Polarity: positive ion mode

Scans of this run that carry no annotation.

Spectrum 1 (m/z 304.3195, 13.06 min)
MZ I
91.0545 1000
212.2362 764
212.2482 565
113.0587 367
258.8953 325
258.8741 283
253.9027 257
226.9019 251
256.8940 241
252.9415 209
278.8929 204
253.8870 199
212.0202 194
92.0593 189
223.0259 168
91.9668 162
262.9823 162
265.0194 162

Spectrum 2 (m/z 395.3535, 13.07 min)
MZ I
116.0718 1000
117.0730 876
115.0875 815
378.3015 790
370.9603 716
294.8525 703
192.9086 666
348.9116 617
349.1922 617
349.8785 605
133.0969 568
331.8276 568
346.8319 568
134.1012 506
327.8381 457
223.9848 445
332.2907 445
226.9431 432

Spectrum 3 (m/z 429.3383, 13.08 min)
MZ I
383.3125 1000
274.9850 628
347.8300 593
413.0994 570
253.8789 546
427.3327 546
125.0969 419
186.9393 419
330.8412 419
373.8990 419
152.0657 407
353.2009 407
335.9226 395
368.8838 395
116.0780 384
118.0889 384
353.2181 384
116.9703 372

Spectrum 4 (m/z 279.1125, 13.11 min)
MZ I
219.0597 1000
149.0236 914
173.0513 655
177.0071 446
131.9719 425
129.0615 417
154.0777 410
149.9842 389
136.9542 345
177.9894 302
154.1037 273
259.8913 259
171.0341 252
220.0570 245
97.0636 237
140.0755 237
144.0806 237
253.9504 237

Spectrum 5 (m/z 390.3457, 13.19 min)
MZ I
372.3123 1000
368.8450 581
132.0678 434
149.0258 434
318.3862 295
375.3259 295
206.1017 287
373.3205 287
279.0872 279
133.0668 263
170.0665 263
268.8586 263
350.0977 263
373.3457 263
92.8984 256
184.0766 256
225.8858 256
234.0126 256

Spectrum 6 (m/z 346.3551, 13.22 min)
MZ I
328.3166 1000
310.3032 853
329.3196 733
310.3148 619
328.3346 479
282.8868 275
311.3145 217
328.3674 217
136.0608 180
297.9085 176
211.9376 168
235.9156 164
263.8902 156
311.3860 156
230.8851 143
231.0247 143
123.0813 135
307.8923 135

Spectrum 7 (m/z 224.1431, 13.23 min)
MZ I
91.0536 1000
121.0643 850
165.0558 745
93.0701 700
122.0681 421
91.0622 369
92.0598 308
155.9918 267
201.9659 259
161.9692 255
116.9683 247
224.1441 231
163.0432 223
119.0498 211
148.9639 206
79.0532 202
177.9586 194
165.0816 190

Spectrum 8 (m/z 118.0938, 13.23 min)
MZ I
76.9362 1000

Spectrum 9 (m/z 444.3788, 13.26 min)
MZ I
320.9536 1000
151.9449 976
126.0730 953
250.9418 929
287.8890 905
320.8329 881
121.1005 857
185.1269 857
213.1227 857
318.9683 857
372.8105 857
409.2564 857
384.7723 833
130.0504 810
151.1101 810
321.2471 810
361.8438 810
382.0446 810

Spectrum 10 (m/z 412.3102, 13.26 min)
MZ I
314.3025 1000
387.1622 409
366.9078 389
374.8688 295
86.0960 255
348.8409 255
349.8400 248
298.3035 235
253.1850 228
267.0969 228
177.9761 221
192.9159 221
193.8824 221
203.0211 221
224.9251 221
280.9649 221
287.8760 221
308.8574 221

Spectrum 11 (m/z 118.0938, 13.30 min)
MZ I
115.9649 1000
96.0887 950
100.1187 800
102.9600 625
76.9335 600
115.9741 475
92.9471 425
100.1049 325

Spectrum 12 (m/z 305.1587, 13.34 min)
MZ I
193.0129 1000
211.0232 246
109.0284 154
165.0171 142
194.0178 128
137.0234 110
211.0434 57
193.0489 50
149.0245 40
81.0328 38
107.0123 30
102.9702 28
166.0203 23
253.9053 22
234.0360 19
119.0113 18
113.1315 16
271.9094 16

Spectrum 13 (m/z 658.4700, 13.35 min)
MZ I
246.0910 1000
202.0996 623
201.0928 309
184.0876 259
614.4330 205
143.0286 110
247.0970 89
185.0964 88
377.3218 77
202.1387 67
169.0649 65
118.0847 63
596.4247 62
246.1216 60
183.0893 52
598.4391 50
305.1374 49
326.0583 41

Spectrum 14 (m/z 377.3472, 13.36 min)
MZ I
157.1007 1000
258.9759 272
159.1185 252
171.1133 229
309.0265 176
142.0777 161
276.9896 156
277.2123 141
155.0829 136
371.0952 136
212.9734 128
282.8361 118
253.1996 113
167.0436 101
237.0385 91
152.0657 86
308.2443 86
157.1400 83

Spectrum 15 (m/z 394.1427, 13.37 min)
MZ I
143.0851 1000
157.0999 868
328.8910 774
248.9897 746
269.1898 670
377.3099 557
184.1343 500
251.1770 500
347.9207 462
326.1556 444
140.0665 396
215.1433 377
303.2069 349
157.0173 340
84.9550 330
168.9743 330
182.1095 330
239.1834 330

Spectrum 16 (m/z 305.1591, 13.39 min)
MZ I
193.0130 1000
211.0223 332
165.0196 150
109.0282 146
194.0145 112
137.0235 96
113.0592 52
234.0397 41
212.0306 37
81.0329 35
110.0308 30
193.0602 28
194.0359 26
257.8890 23
107.0112 22
81.0381 19
207.0283 19
212.0492 18

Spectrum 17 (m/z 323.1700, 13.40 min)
MZ I
193.0123 1000
305.1373 797
165.0185 392
211.0248 251
109.0279 238
137.0239 215
194.0153 157
306.1454 123
305.1618 86
211.0413 65
81.0340 47
253.0678 41
306.1610 36
305.1051 35
193.0516 32
107.0137 24
212.0326 24
234.0360 22

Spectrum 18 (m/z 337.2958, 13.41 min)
MZ I
193.0160 1000
305.1380 575
307.9123 337
276.8757 282
323.1458 276
208.0601 215
292.9133 215
109.1087 204
199.8902 204
225.8766 199
226.9012 199
321.3075 193
229.9046 188
149.0211 182
193.0009 182
222.8851 182
81.0708 177
265.0194 177

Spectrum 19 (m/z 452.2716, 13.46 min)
MZ I
184.0721 1000
86.0961 126
125.0046 82
448.1393 47
393.9733 42
386.8062 41
79.0560 37
301.9022 37
346.9997 37
155.0070 36
412.0701 36
113.0680 35
213.8855 35
250.1761 35
317.3355 35
282.9030 34
410.8312 34
161.1277 33

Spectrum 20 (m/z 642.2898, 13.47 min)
MZ I
305.9792 1000
230.0975 430
642.2977 285
522.6818 263
247.8724 247
456.4552 220
230.1378 204
607.7380 204
389.6523 199
276.8566 194
309.8429 194
495.2130 188
191.0218 183
318.1951 183
376.8947 183
396.2889 183
522.8128 183
209.0084 177

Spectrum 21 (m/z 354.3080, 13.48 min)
MZ I
103.0759 1000
175.1348 202
261.2213 181
163.1333 128
87.0434 115
119.0723 99
262.2223 68
101.0962 62
163.1479 58
243.2094 53
261.2497 40
288.8799 38
119.0857 31
131.0883 29
115.9617 29
235.9772 26
93.0682 25
104.0784 25

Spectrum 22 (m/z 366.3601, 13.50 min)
MZ I
307.2658 1000
307.2846 221
308.2683 162
178.1160 45
79.0558 43
81.0700 39
209.0460 31
105.0677 30
162.9165 26
285.8537 26
308.3008 25
123.1220 24
95.0875 23
119.0858 23
129.0694 23
212.9284 23
238.9940 23
284.8994 23

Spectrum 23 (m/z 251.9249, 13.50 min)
MZ I
115.9633 1000
133.9743 815
193.0905 430
218.8969 378
210.9227 370
233.9075 281
91.0559 252
125.0661 252
147.9913 244
194.9197 237
193.0733 230
169.9627 222
225.8927 222
226.9178 215
234.8845 215
113.9667 207
125.9493 207
247.9751 207

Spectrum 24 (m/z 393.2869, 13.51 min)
MZ I
149.0239 1000
121.0753 785
347.8910 607
329.8900 560
122.0778 504
167.0328 504
251.1237 486
339.8326 486
250.1195 467
252.9108 458
256.8706 458
248.9041 448
266.9128 448
281.7764 327
214.1632 318
267.1570 318
351.9448 318
216.2765 308

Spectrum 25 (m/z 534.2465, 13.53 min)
MZ I
473.1641 1000
184.0739 446
474.1577 431
393.3095 364
471.1558 318
228.9414 277
472.1590 241
468.8001 231
351.2415 220
290.8420 200
392.1796 190
468.8454 190
486.7365 190
372.0927 179
258.9736 174
301.2562 169
475.1530 169
86.0975 164

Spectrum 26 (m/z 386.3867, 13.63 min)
MZ I
300.2912 1000
282.2798 355
95.0917 243
130.1208 243
351.2580 238
282.2978 161
179.1442 148
277.2031 132
286.8788 115
283.2960 104
300.3177 104
301.2854 104
149.0921 86
345.8970 79
360.8777 79
306.8215 77
152.1167 73
207.1359 73

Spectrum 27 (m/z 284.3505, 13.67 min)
MZ I
251.9131 1000
261.8966 893
279.9068 574
269.9190 467
238.8778 409
246.9060 388
258.8880 344
226.8930 337
256.9047 333
252.9131 299
256.8928 258
148.9627 223
210.8828 206
233.9024 206
242.0205 206
262.9724 206
229.9313 189
228.9205 182

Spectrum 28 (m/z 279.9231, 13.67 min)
MZ I
149.0229 1000
201.0477 585
153.0703 470
219.0613 453
219.0755 432
173.0493 376
219.0476 290
129.0667 269
171.0310 248
177.9739 231
255.9009 197
253.8838 184
149.0379 171
154.0779 162
238.9224 162
133.9867 158
202.0451 150
273.8911 145

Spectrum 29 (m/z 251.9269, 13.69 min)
MZ I
133.9752 1000
201.8745 542
151.9828 504
115.9650 468
250.1276 449
193.0827 367
184.1389 358
119.0875 312
198.9433 312
193.0924 303
230.9340 275
192.9138 257
246.9035 257
76.9321 248
141.0011 248
148.9034 248
149.1145 248
159.1190 248

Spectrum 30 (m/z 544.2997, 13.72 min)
MZ I
207.9991 1000
337.2762 197
120.9677 92
110.0172 88
140.0721 83
479.1168 75
484.7210 75
235.1555 69
419.0227 67
211.1406 61
108.0909 56
351.1497 55
481.7340 55
91.0530 53
100.0743 53
209.0062 53
338.2949 53
408.6744 53

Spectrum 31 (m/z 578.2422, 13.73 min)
MZ I
473.1566 1000
337.2770 780
475.1573 242
474.1612 158
178.1238 129
491.1608 129
247.9448 120
483.7405 98
474.1767 97
532.9633 97
424.9423 93
207.0646 91
338.2780 89
306.9870 84
363.0270 84
124.9993 73
293.2094 73
512.1949 73

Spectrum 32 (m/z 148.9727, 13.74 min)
MZ I
119.0874 1000
102.0456 940
84.0796 909
104.9500 909
122.0508 788
123.9643 788
121.9663 758
92.0505 727
135.9608 727
108.9025 636
110.9166 636
116.9786 636
146.9391 636
121.0399 576
118.9655 546
127.9379 515
90.9070 424
124.1638 303

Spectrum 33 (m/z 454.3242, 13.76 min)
MZ I
313.2736 1000
314.2807 223
282.2768 201
269.1759 183
436.2837 128
313.3005 127
393.2398 100
313.3258 93
282.3080 65
314.2560 51
216.0673 50
394.2405 46
350.8224 45
270.1805 40
345.8311 39
294.2046 35
389.8155 35
436.2567 35

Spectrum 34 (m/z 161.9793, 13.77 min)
MZ I
148.9602 1000
133.9742 591
151.9857 568
118.9698 553
95.0934 265
134.9737 258
119.9728 250
85.9739 227
141.9898 227
150.9577 220
109.0655 205
92.9722 197
136.9712 189
93.9742 182
142.9711 182
104.0424 151
120.9608 151
90.9464 144

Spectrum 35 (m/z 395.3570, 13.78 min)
MZ I
351.8365 1000
125.1310 394
133.9741 347
157.1039 343
347.8910 338
377.3178 338
333.8284 263
115.0539 258
332.8393 253
173.1286 249
180.0978 235
353.8292 230
253.9061 221
255.9064 216
322.8252 216
355.8400 211
253.1966 207
315.8412 207

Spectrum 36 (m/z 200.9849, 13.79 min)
MZ I
133.9751 1000
116.9702 608
148.9641 477
187.9670 386
132.9556 340
150.9784 320
173.0218 255
102.9414 248
122.9981 229
149.9869 222
157.0748 222
176.0169 222
159.9678 209
166.9724 209
145.9610 203
151.9977 203
199.1269 203
162.9732 190

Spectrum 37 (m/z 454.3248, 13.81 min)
MZ I
313.2770 1000
314.2780 225
436.2838 126
313.3063 117
282.2832 112
216.0627 87
393.2412 79
184.0729 59
118.0832 53
269.1749 39
389.8259 38
341.3029 35
270.1781 34
314.3498 34
103.0377 31
342.0714 29
348.8372 27
393.2595 27

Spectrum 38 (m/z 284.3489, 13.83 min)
MZ I
251.9111 1000
279.9054 932
261.8954 623
269.9215 574
246.9039 500
228.8867 429
233.8977 426
253.9068 368
253.9036 362
228.8966 332
253.8966 332
148.9644 309
256.8864 241
258.8926 229
238.8788 220
253.8906 200
239.8783 191
249.9023 185

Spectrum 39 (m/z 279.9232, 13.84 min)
MZ I
219.0597 1000
149.0255 988
183.0326 693
201.0515 693
258.9022 539
173.0487 481
249.9232 308
150.0304 301
235.8883 282
179.0888 231
95.0884 224
159.9852 224
278.2107 218
141.0101 212
269.9239 212
153.0932 205
177.9801 205
179.9543 205

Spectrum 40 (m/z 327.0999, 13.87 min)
MZ I
279.9028 1000
261.8964 793
263.8930 521
228.8889 491
238.8820 456
230.8921 438
233.9031 432
152.0628 349
135.1160 308
246.9010 308
281.9012 296
280.9073 254
325.2718 243
280.8520 213
178.1272 207
241.8709 201
299.9371 195
282.8798 189

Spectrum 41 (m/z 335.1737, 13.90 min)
MZ I
288.8838 1000
169.8805 832
286.8837 596
219.8827 590
290.8748 524
251.9515 404
222.8793 385
252.9537 380
116.9874 349
140.9818 343
217.8856 295
201.8754 277
309.9474 271
218.8908 265
290.8904 265
229.0407 259
230.8804 259
202.1039 235

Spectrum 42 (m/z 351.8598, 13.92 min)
MZ I
286.8864 1000
288.8824 685
220.8853 569
103.0749 554
259.9377 431
119.0691 354
253.9051 354
347.9042 346
153.9973 285
268.8962 285
268.2239 277
158.9587 269
268.1963 261
111.1134 246
115.9708 246
216.9005 246
258.9292 246
147.9969 238

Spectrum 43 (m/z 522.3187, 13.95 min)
MZ I
337.2746 1000
338.2799 195
263.2365 182
417.2422 167
504.2718 138
350.2679 111
155.0103 110
106.0501 95
98.9838 92
88.0393 85
173.0207 85
260.0556 75
245.2277 43
264.2410 32
81.0701 31
351.2780 31
95.0853 28
184.0739 26

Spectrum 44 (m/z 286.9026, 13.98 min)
MZ I
251.9166 1000
233.9023 940
284.3289 777
228.8950 657
235.8993 626
253.9045 596
262.8892 578
279.9024 560
281.9005 536
261.8927 452
256.8862 428
256.8964 416
257.8876 404
284.3455 374
285.3388 355
252.9009 349
115.9671 331
209.8745 313

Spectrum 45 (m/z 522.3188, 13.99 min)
MZ I
337.2755 1000
338.2775 212
263.2382 175
417.2406 170
106.0500 155
88.0397 116
504.2729 104
350.2706 100
98.9842 95
155.0104 85
260.0541 78
173.0224 74
245.2253 47
337.3106 46
95.0852 38
418.2444 35
264.2444 24
505.2803 24

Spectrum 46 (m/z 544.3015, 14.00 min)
MZ I
457.2302 1000
208.0010 380
439.2217 374
195.0007 300
120.9677 278
337.2745 261
107.0842 214
458.2462 171
411.3110 141
377.2645 124
189.9910 118
338.2732 116
176.9910 94
457.7548 94
527.2539 92
162.0092 86
294.0331 76
440.2287 76

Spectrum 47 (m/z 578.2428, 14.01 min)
MZ I
473.1617 1000
474.1621 453
475.1530 346
292.1706 119
473.2088 94
181.0498 83
476.1602 77
228.9413 70
184.0807 67
210.0907 65
476.1487 64
293.9735 61
190.9238 57
231.0658 56
320.9981 54
307.9849 53
336.0296 52
246.9541 52

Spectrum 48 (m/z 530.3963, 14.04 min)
MZ I
250.1187 1000
121.0753 358
232.1096 274
251.1201 101
187.0894 76
233.0899 50
122.0796 40
250.1551 39
233.1162 27
233.1034 26
250.1743 23
186.1015 22
104.0471 22
251.1500 18
250.1710 16
130.0499 15
407.7991 14
106.0655 14

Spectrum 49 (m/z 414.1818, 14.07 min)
MZ I
229.1433 1000
351.8353 602
328.3169 314
310.3086 264
321.8192 218
210.8818 195
147.0148 192
107.0866 188
229.1683 184
271.1566 169
309.0969 161
312.0023 157
247.8931 153
412.1975 146
196.1334 142
146.9892 138
310.8406 138
349.8590 138

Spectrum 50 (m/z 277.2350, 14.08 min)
MZ I
219.0603 1000
219.0497 672
149.0214 664
271.8766 521
107.0835 504
253.9023 462
270.9078 454
219.0815 412
151.1162 403
153.9361 403
251.9140 395
105.0755 378
171.0412 378
274.9249 361
256.0576 344
149.1332 286
242.0757 277
248.9137 277

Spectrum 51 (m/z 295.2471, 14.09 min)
MZ I
277.2171 1000
179.1437 623
93.0691 602
151.1124 408
251.9069 373
247.9702 313
105.0691 292
91.0550 282
133.1011 275
251.9212 215
161.0954 201
115.9652 190
241.1989 187
83.0505 183
99.0804 183
107.0856 183
221.8934 183
117.0701 180

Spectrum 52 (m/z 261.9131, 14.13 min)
MZ I
256.8926 1000
228.8953 868
251.9037 834
253.9089 793
211.8924 711
233.8948 653
258.8801 587
255.9082 521
251.9138 504
118.0834 471
179.9792 471
148.9743 463
235.9001 446
116.9703 413
234.9153 413
133.9778 380
197.9901 364
216.8915 298

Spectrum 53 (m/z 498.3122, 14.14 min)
MZ I
313.2716 1000
314.2766 414
418.7411 95
314.3060 80
313.3123 68
453.7724 68
415.8013 67
386.7487 61
123.1169 53
121.9967 49
350.8457 49
296.1078 48
306.8161 46
448.0852 45
115.9642 44
242.0376 44
360.9358 44
469.1105 44

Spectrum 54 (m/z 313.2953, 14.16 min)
MZ I
217.8857 1000
235.9132 981
219.8804 830
251.9078 792
249.9751 774
265.1639 698
288.8805 698
181.0135 679
183.0976 679
234.9009 660
287.8994 642
217.9976 622
230.8804 622
297.2337 622
201.0150 585
209.0969 585
280.9008 585
133.9300 566

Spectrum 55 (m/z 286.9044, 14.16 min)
MZ I
233.8983 1000
256.8896 703
235.8988 649
279.9032 562
251.9101 542
246.8986 525
148.9620 521
228.8923 496
230.8973 492
261.8959 479
253.9082 401
238.8799 360
263.8885 351
281.9023 318
258.8878 310
271.9183 273
215.8849 240
133.9761 236

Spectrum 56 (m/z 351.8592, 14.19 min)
MZ I
286.8820 1000
349.2381 460
103.0748 384
217.8854 277
204.8903 254
167.8857 250
299.9126 214
288.8781 196
230.2157 165
191.9411 161
270.8905 156
81.0722 152
98.9397 147
173.9937 143
194.0721 143
208.9929 143
290.1792 143
191.0006 138

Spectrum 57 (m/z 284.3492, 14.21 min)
MZ I
279.9054 1000
256.8907 868
261.8928 854
233.9026 740
148.9631 614
251.9109 593
115.9653 280
253.9060 280
228.8864 258
269.9101 237
116.9736 235
228.8928 232
256.9129 210
251.9431 200
259.9033 200
277.9103 182
263.8926 172
281.9006 154

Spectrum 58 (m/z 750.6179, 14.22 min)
MZ I
187.0744 1000
562.4915 943
118.0862 867
140.0701 698
201.0910 679
129.0450 660
208.0115 660
570.4098 660
191.0599 641
204.8947 622
233.2264 603
672.5419 603
170.0864 585
442.8027 585
180.0262 566
189.0129 566
403.7287 566
575.2130 566

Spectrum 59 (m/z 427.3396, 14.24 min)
MZ I
328.3269 1000
338.8278 377
363.8149 355
378.8259 341
363.8733 268
310.3126 261
176.9707 254
302.8844 254
157.1132 246
205.9500 246
231.9004 239
326.6556 239
257.0188 232
309.8267 232
346.8200 232
201.8689 225
222.9025 225
235.9015 225

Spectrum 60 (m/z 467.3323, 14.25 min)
MZ I
380.1561 1000
216.9798 656
293.1162 594
178.1211 583
422.7986 573
322.8300 562
465.2899 406
362.8082 365
439.8345 365
391.1585 354
194.1105 344
268.9062 344
462.1538 344
226.8854 333
258.0752 333
384.8083 333
106.9765 323
140.0701 323

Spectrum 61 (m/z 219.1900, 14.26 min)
MZ I
161.0974 1000
156.9597 424
203.1443 356
209.9023 318
209.0172 273
176.9768 250
190.9604 242
194.0380 242
138.9653 235
188.1405 227
214.9861 227
118.0739 220
122.9064 220
150.1294 220
79.0954 212
108.9552 212
202.9927 205
91.9638 197

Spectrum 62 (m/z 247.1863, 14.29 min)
MZ I
219.1728 1000
116.9716 571
230.8865 412
118.9684 395
161.9788 386
85.9455 311
119.0841 294
193.9740 294
244.0614 286
220.1683 277
153.9764 269
81.0708 260
125.0215 260
133.9583 260
171.9944 260
120.9641 252
192.9584 252
216.8712 252

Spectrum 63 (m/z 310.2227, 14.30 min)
MZ I
247.1700 1000
149.0225 854
150.0305 189
219.1749 184
150.0206 172
161.0977 160
288.8765 131
257.0507 117
203.1542 108
79.0492 102
181.0526 102
287.8812 99
246.9180 96
147.1173 93
201.0454 93
213.1630 93
265.2288 90
213.8631 87

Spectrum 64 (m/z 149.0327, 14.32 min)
MZ I
121.0284 1000
93.0319 108
116.9736 100
121.0541 95
98.0373 80
123.9643 79
108.9033 64
122.0339 49
121.0652 44
133.0986 42
117.9774 35
118.9572 35
118.9689 34
80.0239 32
88.0745 31
139.9904 31
92.9058 27
122.0424 26

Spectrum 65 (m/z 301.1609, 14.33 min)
MZ I
228.8961 1000
171.0077 650
249.9082 632
279.9054 573
253.9077 530
210.8830 453
249.9128 444
245.0792 436
269.9217 410
251.9151 368
149.9719 325
233.8999 325
294.0042 308
220.8775 291
247.9148 282
147.0765 273
172.1068 273
118.0606 265

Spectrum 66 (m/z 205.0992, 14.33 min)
MZ I
149.0238 1000
135.9691 407
151.9834 209
133.9706 206
150.9989 189
150.0450 157
134.9619 128
150.9550 110
189.1539 102
125.9716 93
198.9930 93
202.2214 90
116.9703 81
148.9594 81
153.9669 81
167.0495 81
200.9629 81
127.9622 76

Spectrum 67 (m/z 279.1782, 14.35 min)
MZ I
149.0238 1000
150.0268 117
121.0285 105
167.0340 70
209.0816 11
151.0280 10

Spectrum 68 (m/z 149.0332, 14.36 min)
MZ I
121.0281 1000
121.0406 469
122.0330 158
93.0332 67
111.0433 61
108.0230 22
109.0256 22
121.1601 22
117.9858 14
81.0267 14
95.0128 13
81.0708 12
88.0731 12
80.0267 12
106.9512 12
118.9689 12
93.0445 11
133.0898 11

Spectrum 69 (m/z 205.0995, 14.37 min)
MZ I
149.0239 1000
149.0427 145
167.0322 130
121.0278 92
151.9801 92
148.9599 75
121.0452 62
125.9682 49
155.9745 47
154.9810 44
116.9720 41
134.9773 41
135.9715 41
150.0263 41
151.0292 41
111.0440 40
117.9758 38
136.9873 38

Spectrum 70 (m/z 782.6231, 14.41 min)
MZ I
184.0733 1000
599.5020 225
600.5005 113
782.6311 72
337.2743 62
185.0752 41
109.1008 39
184.1043 35
350.2734 30
507.4102 29
185.0961 26
264.2661 23
301.1418 22
319.2606 21
81.0693 21
601.5103 18
438.9232 16
780.6487 16

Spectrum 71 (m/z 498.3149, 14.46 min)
MZ I
313.2738 1000
393.2409 290
314.2786 269
155.0096 100
326.2740 94
98.9850 88
88.0399 67
98.9933 63
393.2609 51
393.2699 48
394.2391 44
106.0477 43
393.2763 42
480.2674 40
242.0383 36
260.0611 34
315.2815 33
260.0500 31

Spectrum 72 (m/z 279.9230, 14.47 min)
MZ I
149.0233 1000
150.0269 106
121.0274 103
167.0347 58
219.0538 32
122.0353 20
173.0487 13
225.8897 12
151.0302 11
99.0422 10
257.9128 10

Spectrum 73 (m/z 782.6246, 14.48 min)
MZ I
184.0735 1000
599.5008 132
600.5036 86
185.0777 85
337.2714 65
184.1055 54
350.2839 32
782.6250 32
600.5328 23
124.9969 21
350.3266 21
245.2428 18
745.2386 18
765.5770 17
406.7734 15
600.5991 15
184.9124 15
350.2552 15

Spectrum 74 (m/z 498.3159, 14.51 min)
MZ I
313.2743 1000
393.2416 271
314.2771 152
313.3018 117
155.0109 111
326.2685 96
98.9840 84
88.0399 78
480.2684 78
106.0506 71
260.0526 70
394.2444 58
313.3348 55
315.2822 52
239.2400 50
173.0210 49
326.2931 42
95.0843 38
